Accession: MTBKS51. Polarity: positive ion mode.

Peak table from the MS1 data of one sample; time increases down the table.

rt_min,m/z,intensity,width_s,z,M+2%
12.94,182.970,9.4e1,15,-,-
12.94,512.419,4.8e1,3,-,-
12.94,396.349,4.7e1,5,-,-
12.94,410.358,4.4e1,12,-,-
12.96,528.418,5.8e1,11,-,-
12.96,440.361,4.9e1,6,-,-
12.99,154.968,5.5e1,6,-,-
13.00,149.959,5.6e1,3,-,-
13.00,512.414,4.5e1,17,-,-
13.00,151.954,3.8e1,14,-,-
13.01,468.393,4.6e1,7,-,-
13.04,182.965,8.0e1,4,-,-
13.04,165.986,3.8e1,3,-,-
13.06,410.363,5.5e1,10,-,-
13.06,424.370,5.1e1,6,-,-
13.06,528.414,4.9e1,4,-,-
13.06,113.016,4.4e1,5,-,-
13.06,468.385,4.2e1,3,-,-
13.06,141.961,5.9e1,6,-,-
13.08,396.355,5.8e1,7,-,-
13.10,139.990,9.7e1,73,-,-
13.10,484.393,5.3e1,7,-,-
13.10,556.437,4.2e1,15,-,-
13.12,528.423,4.7e1,6,-,-
13.12,468.396,4.7e1,4,-,-
13.13,102.509,6.5e1,154,-,-
13.16,153.959,4.6e1,10,-,-
13.17,154.972,5.8e1,9,-,-
13.17,408.364,4.1e1,6,-,-
13.17,468.389,3.9e1,6,-,-
13.18,141.962,6.4e1,11,-,-
13.18,186.979,5.8e1,5,-,-
13.18,165.986,4.6e1,5,-,-
13.20,410.365,6.7e1,10,-,-
13.21,165.989,4.3e1,10,-,-
13.21,572.442,4.1e1,10,-,-
13.23,424.374,4.3e1,3,-,-
13.23,634.464,3.9e1,12,-,-
13.24,570.470,4.5e1,3,-,-
13.25,440.367,5.5e1,7,-,-
13.26,408.366,4.5e1,13,-,-
13.26,454.378,4.5e1,11,-,-
13.26,112.520,4.1e1,29,-,-
13.27,184.989,1.0e2,26,-,-
13.28,113.967,6.2e1,40,-,-
13.28,590.432,3.9e1,17,-,-
13.28,570.460,3.7e1,6,-,-
13.29,182.968,1.0e2,7,-,-
13.29,396.354,4.8e1,7,-,-
13.32,158.965,5.6e1,9,-,-
13.33,141.985,5.0e1,6,-,-
13.34,655.285,5.3e1,18,-,-
13.34,424.368,4.6e1,6,-,-
13.34,528.416,6.2e1,20,-,-
13.36,526.434,5.0e1,15,-,-
13.36,468.387,4.5e1,5,-,-
13.37,410.369,6.7e1,5,-,-
13.38,143.963,5.8e1,15,-,-
13.38,746.567,3.8e1,10,-,-
13.39,154.979,7.0e1,6,-,-
13.39,528.425,4.9e1,4,-,-
13.39,151.952,4.4e1,27,-,-
13.40,639.290,6.0e1,7,-,-
13.40,526.443,4.1e1,6,-,-
13.41,165.988,4.7e1,14,1,-
13.42,440.365,5.0e1,3,-,-
13.42,702.546,4.4e1,9,-,-
13.43,153.955,4.7e1,23,-,-
13.44,482.410,4.8e1,4,-,-
13.45,454.376,4.3e1,10,1,-
13.45,658.528,4.1e1,3,-,-
13.47,790.594,4.2e1,7,-,-
13.48,329.160,3.9e1,4,-,-
13.49,424.386,5.1e1,7,-,-
13.49,572.448,3.9e1,11,-,-
13.51,101.072,5.8e1,49,-,-
13.51,440.366,5.1e1,3,-,-
13.51,153.958,4.6e1,14,-,-
13.52,702.547,4.4e1,4,-,-
13.53,639.282,5.9e1,4,-,-
13.54,422.378,4.4e1,15,-,-
13.55,154.976,6.4e1,4,-,-
13.56,482.403,3.8e1,8,-,-
13.56,436.398,3.8e1,19,-,-
13.57,484.388,7.1e1,24,-,-
13.57,140.998,5.8e1,39,-,-
13.58,223.992,8.2e1,43,-,-
13.58,186.977,8.2e1,4,-,-
13.58,396.344,5.2e1,4,-,-
13.58,151.957,4.0e1,4,-,-
13.59,158.966,5.6e1,29,-,-
13.59,512.419,4.6e1,10,-,-
13.61,570.465,5.6e1,14,-,-
13.61,526.434,5.1e1,14,-,-
13.62,143.966,5.9e1,5,-,-
13.63,101.072,5.5e1,9,-,-
13.63,438.389,5.3e1,6,-,-
13.65,791.603,3.7e1,14,-,-
13.66,440.368,6.0e1,6,-,-
13.67,329.161,6.1e1,10,-,-
13.67,556.445,4.5e1,14,-,-
13.67,878.650,4.0e1,7,-,-
13.67,425.219,4.6e1,6,-,-
13.67,408.361,3.7e1,6,-,-
13.68,747.575,4.8e1,7,-,-
13.69,403.237,9.2e1,20,-,-
13.70,424.381,6.9e1,16,-,-
13.70,639.292,6.4e1,11,-,-
13.70,528.412,5.3e1,5,-,-
13.72,165.987,4.9e1,6,-,-
13.72,182.968,1.3e2,25,-,-
13.72,607.267,5.1e1,18,-,-
13.72,408.370,4.7e1,20,-,-
13.73,454.385,4.6e1,5,-,-
13.73,448.393,3.8e1,7,1,-
13.74,149.956,7.3e1,118,-,-
13.74,151.953,4.2e1,14,-,-
13.74,422.377,4.2e1,13,-,-
13.75,182.965,1.1e2,6,-,-
13.75,410.366,6.9e1,35,-,-
13.78,484.390,6.9e1,15,-,-
13.78,659.512,4.1e1,6,-,-
13.78,103.508,3.8e1,80,-,-
13.81,878.648,4.3e1,12,-,-
13.81,436.391,4.1e1,5,-,-
13.81,153.955,3.8e1,13,-,-
13.82,658.516,9.6e1,17,-,-
13.82,747.574,4.8e1,23,-,-
13.82,158.006,4.2e1,9,-,-
13.83,834.621,5.6e1,7,-,-
13.83,454.377,5.1e1,6,-,-
13.83,468.388,4.7e1,2,-,-
13.84,482.412,6.5e1,15,-,-
13.85,438.396,6.6e1,12,-,-
13.86,436.399,5.8e1,3,-,-
13.86,615.493,5.2e1,15,1,-
13.86,454.388,4.5e1,3,-,-
13.87,336.327,7.0e1,7,-,-
13.87,834.624,6.8e1,20,-,-
13.88,468.395,4.7e1,3,-,-
13.88,657.299,4.0e1,22,-,-
13.89,615.503,4.6e1,5,-,-
13.89,746.575,9.0e1,20,-,-
13.89,607.258,4.8e1,5,-,-
13.89,153.957,3.9e1,9,-,-
13.90,790.600,8.4e1,41,-,-
13.91,141.962,8.3e1,12,-,-
13.91,280.268,5.7e1,13,-,-
13.91,408.364,5.1e1,8,-,-
13.93,512.420,4.7e1,20,-,-
13.94,186.978,8.7e1,5,-,-
13.94,151.954,4.2e1,33,-,-
13.96,440.370,6.6e1,7,-,-
13.96,703.552,6.2e1,20,-,-
13.96,165.990,5.1e1,18,-,-
13.96,659.517,4.7e1,9,-,-
13.97,438.394,9.3e1,7,-,-
13.97,572.452,4.7e1,11,-,-
13.98,672.534,3.8e1,7,-,-
13.99,702.546,1.3e2,48,-,-
13.99,280.266,5.0e1,9,-,-
13.99,436.394,4.6e1,6,-,-
13.99,556.451,4.0e1,5,-,-
14.00,186.984,6.7e1,4,-,-
14.00,379.308,4.2e1,8,-,-
14.00,746.571,1.1e2,21,-,-
14.00,149.027,4.0e1,13,-,-
14.00,142.991,3.8e1,6,-,-
14.02,498.408,4.5e1,24,-,-
14.03,335.285,4.0e1,5,-,-
14.04,408.369,5.5e1,7,-,-
14.04,703.548,5.3e1,21,-,-
14.04,512.410,4.5e1,7,-,-
14.05,658.519,1.3e2,13,-,-
14.05,186.979,8.3e1,3,-,-
14.05,484.394,7.5e1,16,-,-
14.05,424.382,7.2e1,12,-,-
14.05,528.423,6.5e1,27,-,-
14.05,158.967,5.1e1,10,-,-
14.05,790.608,5.8e1,4,-,-
14.05,464.429,4.0e1,5,-,-
14.05,616.477,3.8e1,4,-,-
14.06,512.421,5.7e1,13,-,-
14.06,436.399,5.1e1,13,-,-
14.06,572.455,4.9e1,11,-,-
14.07,394.349,4.3e1,8,-,-
14.07,439.401,3.8e1,7,-,-
14.08,659.522,6.0e1,13,-,-
14.08,144.984,3.8e1,15,-,-
14.10,450.413,5.8e1,21,-,-
14.10,241.890,5.1e1,15,-,-
14.11,422.380,3.8e1,7,-,-
14.11,141.965,9.3e1,6,-,-
14.11,408.365,5.3e1,3,-,-
14.11,498.408,4.6e1,8,-,-
14.12,141.961,6.7e1,5,-,-
14.12,571.473,5.9e1,25,-,-
14.13,426.412,4.4e1,9,-,-
14.13,462.418,4.2e1,9,-,-
14.13,241.885,3.9e1,9,-,-
